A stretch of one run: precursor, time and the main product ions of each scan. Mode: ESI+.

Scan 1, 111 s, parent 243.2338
```text
107.0921[20]
115.0726[13]
125.0983[16]
139.1143[27]
150.1373[16]
165.0902[17]
183.1695[11]
185.0746[11]
201.2020[21]
207.2171[24]
225.1531[23]
237.9414[14]
243.2303[100]
```

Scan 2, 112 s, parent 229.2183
```text
97.1011[41]
103.0778[26]
124.0858[19]
203.0457[7]
204.9650[17]
206.9579[15]
229.2200[100]
```

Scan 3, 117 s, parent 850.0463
```text
175.9895[3]
183.0265[2]
240.9137[2]
297.9383[2]
299.9271[4]
319.9300[3]
327.1576[2]
342.9397[3]
344.9403[3]
359.9424[2]
451.9539[5]
501.1586[2]
519.1831[2]
523.9615[2]
543.9621[4]
560.9578[2]
563.9655[3]
583.9607[2]
635.9945[5]
655.9897[4]
675.9320[3]
675.9885[10]
677.9870[3]
808.0054[100]
809.0021[20]
810.0070[4]
850.0501[65]
```

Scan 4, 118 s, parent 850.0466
```text
209.9281[3]
246.9197[6]
248.9115[4]
249.8977[3]
250.9130[5]
265.1050[3]
271.9334[2]
273.2086[3]
280.8457[3]
298.9736[3]
320.9143[4]
322.9193[3]
331.2141[3]
340.9341[3]
349.9875[5]
357.9512[3]
359.9495[5]
364.9151[3]
368.9779[4]
391.9344[5]
429.9580[3]
451.9510[5]
462.0109[2]
471.9382[2]
543.9697[12]
561.9731[3]
563.9698[5]
566.9829[3]
584.0044[3]
640.6545[3]
675.9819[15]
695.9805[3]
788.0011[4]
807.9984[100]
809.0114[17]
850.0450[45]
```

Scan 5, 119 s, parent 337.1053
```text
169.1588[30]
181.1076[21]
238.9573[42]
248.8583[45]
276.1937[17]
283.9975[29]
289.3151[14]
317.0645[25]
335.1797[64]
335.2562[100]
```

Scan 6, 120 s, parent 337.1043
```text
259.1148[16]
311.1246[36]
311.1830[15]
314.2055[10]
315.1891[18]
321.2112[7]
334.1743[15]
335.2851[13]
337.0996[100]
```

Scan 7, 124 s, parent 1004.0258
```text
279.1314[10]
284.2023[4]
289.9574[12]
311.1864[3]
327.1392[8]
343.1134[15]
450.9004[3]
536.0842[7]
605.1649[10]
614.8854[7]
621.9187[8]
735.0817[6]
750.8876[7]
773.1922[7]
775.2140[12]
803.0829[6]
943.9910[100]
944.5300[3]
944.9871[9]
945.9927[12]
946.0339[13]
```

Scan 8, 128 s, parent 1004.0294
```text
226.9376[3]
325.1214[10]
413.2628[8]
501.1371[7]
503.1009[7]
504.1783[11]
508.3014[11]
532.0560[6]
644.8009[9]
657.2443[8]
673.0452[8]
692.3870[5]
695.9252[6]
727.9886[4]
759.3672[4]
767.7963[17]
799.9955[4]
830.9110[6]
921.9907[4]
922.9930[8]
943.9903[100]
944.9550[16]
944.9966[15]
1002.3077[7]
```

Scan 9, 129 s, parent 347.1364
```text
162.1357[17]
185.0825[100]
186.0870[31]
199.1078[9]
224.0633[19]
275.1101[12]
299.1492[5]
311.0342[11]
314.1218[18]
328.2262[11]
329.1493[19]
```

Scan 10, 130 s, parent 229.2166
```text
93.0703[22]
95.0823[5]
109.1036[25]
137.1360[30]
151.0820[27]
213.0141[23]
229.2187[100]
```

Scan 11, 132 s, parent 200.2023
```text
97.1008[27]
123.0663[27]
155.9868[7]
183.1141[5]
200.2046[100]
```

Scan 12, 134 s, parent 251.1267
```text
148.9570[5]
188.1660[14]
200.0029[10]
229.0203[20]
245.0967[10]
251.1276[100]
```

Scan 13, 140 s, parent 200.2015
```text
115.9730[17]
146.9645[24]
173.1155[17]
176.9694[5]
181.1453[19]
183.1006[21]
200.2033[100]
```

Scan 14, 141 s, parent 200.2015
```text
165.0787[16]
181.0834[34]
200.2034[100]
```

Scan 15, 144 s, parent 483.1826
```text
271.0964[14]
279.1167[12]
283.8871[7]
305.0965[11]
315.1195[10]
326.2113[9]
330.0991[13]
351.1192[8]
364.2068[6]
463.1724[16]
479.5393[5]
481.2667[9]
483.1757[100]
```

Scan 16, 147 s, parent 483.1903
```text
172.9553[28]
177.0572[51]
191.1141[100]
257.0578[36]
276.0873[93]
283.1519[87]
296.1022[40]
296.1367[50]
315.1148[72]
397.0286[39]
433.1948[63]
439.0710[44]
```

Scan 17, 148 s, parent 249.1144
```text
117.0904[6]
123.0829[13]
142.1227[10]
159.0800[16]
171.0797[12]
172.0498[10]
173.0588[15]
183.0534[17]
189.1245[9]
199.1380[12]
233.1589[14]
245.1163[13]
249.1139[100]
```

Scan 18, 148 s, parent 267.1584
```text
95.0823[12]
135.1220[18]
155.1861[22]
159.0896[30]
167.1424[9]
187.0773[17]
189.1187[17]
199.1684[18]
203.0678[9]
205.0670[11]
206.1008[17]
209.1122[24]
221.0356[15]
228.2221[11]
231.0927[11]
237.2166[11]
243.0733[7]
249.1111[100]
250.1134[20]
255.2419[5]
265.1047[15]
```

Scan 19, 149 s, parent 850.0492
```text
161.0351[3]
175.9924[3]
227.9264[3]
245.9395[5]
246.9222[2]
256.9667[2]
288.0131[3]
297.9372[3]
317.9353[4]
319.0111[2]
319.9377[4]
320.9404[4]
337.9478[3]
339.9647[2]
359.9444[3]
389.1328[3]
431.9461[2]
433.9386[3]
460.9859[3]
485.1151[3]
500.0198[3]
543.9648[2]
563.9508[3]
566.0034[4]
583.9687[5]
635.9825[2]
645.1373[2]
655.9753[4]
656.9683[3]
656.9939[3]
675.9796[7]
693.9813[3]
807.9020[3]
807.9986[100]
808.9955[14]
850.0482[46]
```

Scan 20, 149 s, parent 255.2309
```text
97.0632[38]
121.1037[18]
123.1201[18]
126.1004[16]
135.1140[15]
137.1206[15]
137.1343[18]
141.1620[16]
167.1420[37]
168.1459[20]
171.1357[16]
185.1583[16]
191.1875[12]
192.1205[20]
203.0321[19]
219.2093[100]
237.0300[7]
237.2267[24]
237.8116[4]
238.0685[7]
238.2206[15]
```

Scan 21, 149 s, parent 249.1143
```text
107.0545[14]
129.0695[17]
145.0699[18]
189.0932[10]
202.1093[17]
205.0792[14]
232.1412[13]
234.0915[12]
245.1055[13]
249.1126[100]
```

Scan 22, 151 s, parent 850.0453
```text
196.9600[2]
198.8905[3]
221.0410[3]
228.9320[2]
234.9747[3]
245.9332[3]
255.9854[2]
268.9975[2]
277.9153[2]
319.9343[6]
320.9092[5]
339.9424[5]
348.9861[3]
369.9141[3]
391.0777[3]
443.9629[2]
451.9611[2]
471.9646[4]
479.0349[2]
502.0123[2]
543.9554[6]
544.9567[3]
554.0028[3]
563.9781[4]
564.0645[2]
583.9778[4]
605.2184[2]
675.9689[9]
676.0219[6]
677.0005[2]
807.9973[100]
809.0024[19]
809.0749[4]
810.0048[2]
812.7177[2]
850.0513[53]
```

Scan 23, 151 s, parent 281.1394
```text
86.0969[20]
123.1552[5]
131.0515[16]
139.0792[18]
163.1471[4]
198.1080[10]
225.1086[17]
237.2234[14]
247.1381[15]
263.2335[20]
265.1396[15]
265.1758[13]
265.2476[10]
281.1366[100]
```

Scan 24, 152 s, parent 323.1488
```text
151.0898[18]
166.0980[20]
247.2469[10]
251.0493[5]
304.2841[11]
319.1398[16]
321.1156[12]
323.1498[100]
```

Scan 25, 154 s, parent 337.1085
```text
117.0742[13]
192.0733[14]
273.0748[10]
297.1935[3]
303.2651[10]
311.1865[13]
313.1494[9]
318.1357[10]
321.2180[10]
331.2316[13]
335.1774[12]
335.2571[3]
337.1099[100]
```

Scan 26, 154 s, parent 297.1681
```text
110.1001[20]
123.1164[15]
177.1336[20]
232.1798[13]
239.2374[13]
249.1502[13]
254.2488[20]
257.2439[22]
262.1136[19]
275.2516[18]
279.2555[14]
281.1413[8]
293.0818[19]
295.1382[10]
295.1906[18]
295.2199[15]
295.2618[15]
297.1663[100]
```

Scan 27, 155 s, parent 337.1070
```text
239.1663[11]
277.2107[9]
311.1978[9]
313.2016[8]
314.0611[3]
315.8721[2]
319.1992[4]
329.2007[5]
331.2135[15]
331.2388[7]
335.1407[4]
337.1056[100]
```

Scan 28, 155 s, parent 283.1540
```text
97.1008[12]
111.1195[15]
127.0753[17]
127.1505[11]
157.1223[5]
167.1413[11]
185.1543[14]
207.2400[10]
219.2126[8]
223.2063[30]
225.1138[11]
225.2178[12]
237.2215[11]
243.2345[42]
244.2384[10]
247.2391[15]
258.0853[19]
265.2462[25]
267.1337[18]
283.1562[100]
```

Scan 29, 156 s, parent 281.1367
```text
109.1030[62]
193.1572[24]
199.0689[30]
209.0902[32]
211.0726[26]
211.2093[27]
227.1420[31]
247.2427[63]
257.0258[26]
262.1186[42]
263.1219[29]
263.2303[9]
279.0884[39]
279.1168[35]
279.1949[21]
279.2221[35]
281.1343[100]
```

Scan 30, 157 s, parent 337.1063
```text
188.9891[12]
230.1464[6]
282.1376[9]
290.0822[7]
310.1672[9]
314.1008[14]
332.2601[9]
335.2632[11]
337.1077[100]
```

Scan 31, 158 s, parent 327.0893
```text
140.0726[7]
163.0421[8]
175.0394[100]
176.0394[9]
183.1026[6]
189.0537[9]
190.0599[7]
197.1273[11]
205.0540[31]
207.1518[9]
225.1284[4]
235.0355[9]
241.9538[9]
250.2382[5]
257.0352[4]
271.0681[7]
285.2775[13]
301.1265[4]
309.1696[8]
311.2556[15]
325.1581[10]
325.2319[8]
325.2704[10]
327.0883[41]
```

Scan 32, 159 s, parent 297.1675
```text
108.0504[12]
113.0605[16]
123.1140[14]
141.0908[5]
163.1529[10]
165.1661[17]
197.1005[13]
211.0761[15]
212.0708[19]
233.2231[23]
241.0873[10]
249.2232[14]
257.2545[44]
258.2461[19]
275.2426[11]
279.1345[7]
279.1636[15]
279.2519[19]
295.1435[10]
297.1665[100]
```

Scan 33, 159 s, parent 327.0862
```text
112.0845[33]
137.0951[27]
153.0946[27]
163.0444[25]
166.0608[30]
176.0381[18]
181.0397[25]
189.0128[21]
191.1046[25]
193.8296[16]
219.1162[14]
220.0457[14]
245.9457[15]
248.9809[27]
252.1387[23]
275.2606[20]
276.2618[15]
284.2893[15]
285.2871[7]
286.2906[28]
289.1632[32]
307.7567[5]
309.1287[9]
309.1770[17]
325.1606[13]
325.2082[22]
327.0901[100]
```

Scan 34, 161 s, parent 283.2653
```text
149.0995[25]
157.1237[32]
166.0880[42]
171.1353[35]
179.1119[20]
179.1423[33]
199.1685[28]
223.2115[29]
225.1193[48]
225.2271[43]
237.2190[27]
243.2095[44]
243.2327[100]
245.2234[42]
261.2283[29]
263.2497[35]
265.1526[32]
265.2553[40]
283.2635[55]
```

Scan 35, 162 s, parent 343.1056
```text
97.0299[26]
109.0342[13]
123.0473[10]
153.0693[10]
163.0775[11]
181.0485[100]
181.8380[4]
182.0555[20]
187.0985[13]
199.0520[13]
211.0796[11]
219.1032[12]
239.0196[10]
249.1147[12]
249.1397[8]
250.1190[7]
264.1393[11]
283.0752[7]
289.1584[11]
291.2119[13]
294.0656[9]
297.0729[22]
299.1079[11]
305.1693[22]
325.0897[15]
328.0975[3]
328.1942[4]
329.0252[7]
```

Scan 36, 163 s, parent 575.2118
```text
170.9970[6]
180.0368[15]
221.1054[9]
273.0930[15]
287.0526[12]
287.0931[11]
288.0655[6]
307.1538[12]
309.1503[5]
322.1172[10]
326.0905[2]
333.1669[7]
335.1484[13]
355.1234[9]
377.0739[10]
395.0176[6]
424.4710[11]
433.0926[10]
441.2971[3]
572.3022[12]
575.2192[100]
```

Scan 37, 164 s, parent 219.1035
```text
111.0867[16]
158.0687[8]
169.0661[18]
173.0505[5]
186.0688[16]
189.0845[16]
201.0860[12]
202.0970[17]
212.1185[12]
219.1030[100]
```

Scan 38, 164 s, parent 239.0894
```text
130.9994[12]
133.0913[16]
139.1060[11]
155.1064[12]
163.1124[15]
177.1076[9]
189.0925[6]
205.0093[10]
221.1143[7]
223.1054[13]
239.0871[100]
```

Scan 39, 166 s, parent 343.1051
```text
111.0386[11]
123.0438[10]
159.1472[4]
163.0789[23]
171.0657[9]
181.0516[100]
181.1214[9]
182.0519[14]
199.0585[10]
242.0771[8]
284.1620[2]
291.1207[6]
302.1646[12]
325.0890[23]
326.0972[10]
327.1498[6]
328.9948[6]
341.2665[14]
```

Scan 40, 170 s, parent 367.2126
```text
206.2030[11]
224.0994[10]
233.1227[10]
236.1385[7]
265.1425[9]
273.1439[16]
297.1744[9]
309.1579[9]
333.0921[17]
342.1273[16]
349.1611[5]
349.1986[17]
351.2160[7]
352.0402[11]
357.0865[10]
361.2271[15]
365.1531[15]
365.1961[6]
367.2109[100]
```

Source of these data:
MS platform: maXis
Run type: blank
Dataset: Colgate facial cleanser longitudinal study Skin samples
